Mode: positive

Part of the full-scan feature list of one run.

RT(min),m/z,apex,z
6.45,480.310,1.6e6,1
6.45,502.292,1.3e5,1
6.45,259.634,1.2e5,2
6.45,475.212,9.7e4,-
6.45,480.530,7.5e4,1
6.45,339.290,7.3e4,1
6.45,462.298,1.2e5,1
6.46,440.312,4.6e5,1
6.46,372.348,6.0e4,1
6.46,239.636,3.8e4,2
6.46,520.309,3.0e4,2
6.47,544.576,5.1e4,1
6.47,522.359,3.6e6,1
6.47,544.337,1.3e6,1
6.47,426.359,7.5e5,1
6.47,280.657,2.8e5,2
6.47,522.589,1.9e5,1
6.47,522.771,7.0e4,1
6.47,560.311,6.2e4,1
6.47,485.264,4.4e4,1
6.47,606.308,4.1e4,1
6.47,426.566,3.8e4,1
6.47,522.885,3.7e4,1
6.48,438.301,4.1e6,1
6.48,460.281,3.3e5,1
6.48,438.511,2.6e5,1
6.48,476.247,1.6e5,1
6.48,438.678,1.0e5,1
6.48,266.284,6.3e4,1
6.48,499.801,5.0e4,2
6.48,439.794,3.0e4,-
6.48,482.362,6.7e5,1
6.48,238.627,2.3e5,2
6.48,433.203,1.4e5,1
6.48,457.274,9.4e4,2
6.48,913.532,3.2e4,1
6.48,456.220,3.0e4,-
6.49,504.344,1.4e5,1
6.49,260.658,5.1e4,2
6.50,104.106,8.8e4,1
6.50,502.322,4.5e4,-
6.51,214.919,8.3e5,-
6.51,84.960,6.8e5,-
6.54,510.356,9.8e4,1
6.55,383.205,3.2e5,1
6.56,411.094,2.6e4,1
6.58,452.374,5.6e4,1
6.61,466.327,1.3e5,1
6.62,506.327,2.8e4,1
6.62,459.219,5.2e4,1
6.62,251.636,5.2e4,2
6.62,502.262,3.5e4,1
6.63,464.315,1.1e6,1
6.63,486.294,5.9e4,1
6.63,464.535,4.6e4,1
6.63,414.357,3.1e4,1
6.63,358.369,2.7e6,1
6.63,508.377,1.7e5,1
6.63,358.712,5.7e4,1
6.63,273.667,2.8e4,2
6.64,548.372,1.4e5,1
6.64,293.662,2.4e4,2
6.65,468.310,1.5e5,1
6.68,510.354,5.6e5,1
6.68,274.656,6.3e4,2
6.68,510.585,2.5e4,-
6.70,349.295,3.5e4,-
6.71,327.252,5.9e5,1
6.71,283.223,1.5e5,1
6.71,371.276,6.1e4,1
6.71,305.269,4.4e4,1
6.72,464.315,5.1e5,1
6.72,486.295,2.9e4,-
6.73,452.313,2.1e5,1
6.80,490.331,5.1e4,1
6.85,452.313,8.7e5,1
6.85,474.294,6.1e4,1
6.85,452.530,4.3e4,1
6.85,245.635,4.3e4,2
6.85,490.261,2.7e4,1
6.86,428.377,9.0e5,1
6.86,428.584,4.3e4,1
6.86,450.357,3.4e4,1
6.87,496.376,3.1e4,1
6.88,482.325,1.7e5,1
6.88,341.306,1.1e5,1
6.88,504.306,2.7e4,1
6.90,546.353,7.8e4,1
6.91,524.372,4.6e5,1
6.91,454.391,1.3e5,1
6.91,104.107,5.1e4,1
6.91,281.662,5.0e4,2
6.95,400.378,4.2e4,1
7.00,425.215,2.5e5,1
7.00,480.405,4.0e4,1
7.01,214.919,7.9e5,-
7.01,84.960,6.5e5,-
7.01,279.094,4.2e4,-
7.02,782.564,2.9e4,1
7.02,566.280,2.4e4,1
7.02,468.404,3.0e4,1
7.03,504.307,6.8e5,1
7.03,260.641,2.3e5,2
7.03,520.271,1.4e5,1
7.03,501.297,1.2e5,2
7.03,477.230,9.9e4,1
7.03,269.643,3.0e4,2
7.03,538.243,2.9e4,1
7.03,482.326,3.6e6,1
7.03,464.315,4.4e5,1
7.03,341.307,2.9e5,1
7.03,482.547,2.2e5,1
7.03,482.723,8.7e4,-
7.03,482.834,6.2e4,1
7.03,461.263,3.6e4,1
7.03,310.310,3.2e4,1
7.03,963.638,2.6e4,1
7.05,522.322,1.8e5,2
7.05,526.042,6.3e4,-
7.05,514.333,2.4e4,2
7.06,524.376,4.9e6,1
7.06,546.353,2.6e6,1
7.06,524.603,5.2e5,1
7.06,524.786,2.0e5,1
7.06,543.344,1.6e5,2
7.06,524.902,1.5e5,-
7.06,562.326,1.5e5,1
7.06,282.164,1.3e5,-
7.06,525.901,9.9e4,-
7.06,506.360,7.4e4,1
7.06,627.470,3.2e4,1
7.06,526.176,2.7e4,-
7.06,281.666,5.3e5,-
7.06,546.593,1.1e5,1
7.06,487.280,1.0e5,1
7.06,608.323,9.4e4,1
7.06,546.778,3.2e4,-
7.06,282.673,3.0e4,2
7.07,631.329,2.9e4,1
7.07,442.389,2.4e4,1
7.08,104.107,1.1e5,1
7.11,125.987,6.3e4,1
7.13,508.341,1.1e5,1
7.15,425.266,2.6e4,1
7.15,550.388,3.5e5,1
7.16,294.673,3.1e4,2
7.21,303.231,6.4e4,1
7.21,782.565,4.9e4,1
7.21,572.369,4.7e4,-
7.21,808.579,2.6e4,1
7.22,461.234,7.9e4,1
7.22,735.415,2.8e4,1
7.23,466.333,4.6e6,-
7.23,467.336,2.4e6,-
7.23,468.345,1.4e6,1
7.23,488.312,9.8e5,1
7.23,466.549,4.6e5,1
7.23,466.721,1.9e5,1
7.23,252.643,1.8e5,2
7.23,490.326,1.4e5,1
7.23,466.828,1.4e5,-
7.23,294.315,1.3e5,1
7.23,485.302,1.1e5,2
7.23,504.280,1.1e5,1
7.23,445.268,4.6e4,1
7.23,450.333,4.3e4,1
7.23,448.318,3.4e4,-
7.23,253.652,3.4e4,2
7.23,312.327,3.3e4,1
7.23,522.249,3.3e4,1
7.23,488.538,3.2e4,-
7.23,969.594,3.1e4,1
7.23,931.647,2.4e4,1
7.23,468.000,2.4e4,-
7.24,253.649,3.4e4,-
7.25,508.377,1.9e5,1
7.25,510.391,5.6e5,1
7.25,530.358,6.0e4,1
7.26,456.404,5.3e5,1
7.26,532.378,2.7e5,1
7.26,456.622,2.5e4,1
7.27,526.314,1.2e5,1
7.27,482.420,1.0e5,1
7.28,548.295,2.6e4,1
7.30,538.386,2.6e4,1
7.32,492.345,1.6e5,-
7.32,493.338,3.0e4,-
7.35,279.233,4.2e4,-
7.41,496.339,4.0e4,1
7.43,492.345,6.0e4,-
7.43,538.386,9.1e4,1
7.46,367.194,1.3e5,1
7.47,329.246,7.3e5,1
7.47,385.167,6.2e4,1
7.47,373.210,5.7e4,1
7.47,311.236,5.0e4,1
7.48,480.345,4.6e4,1
7.51,214.919,7.8e5,-
7.51,84.960,6.3e5,-
7.51,279.093,3.7e4,1
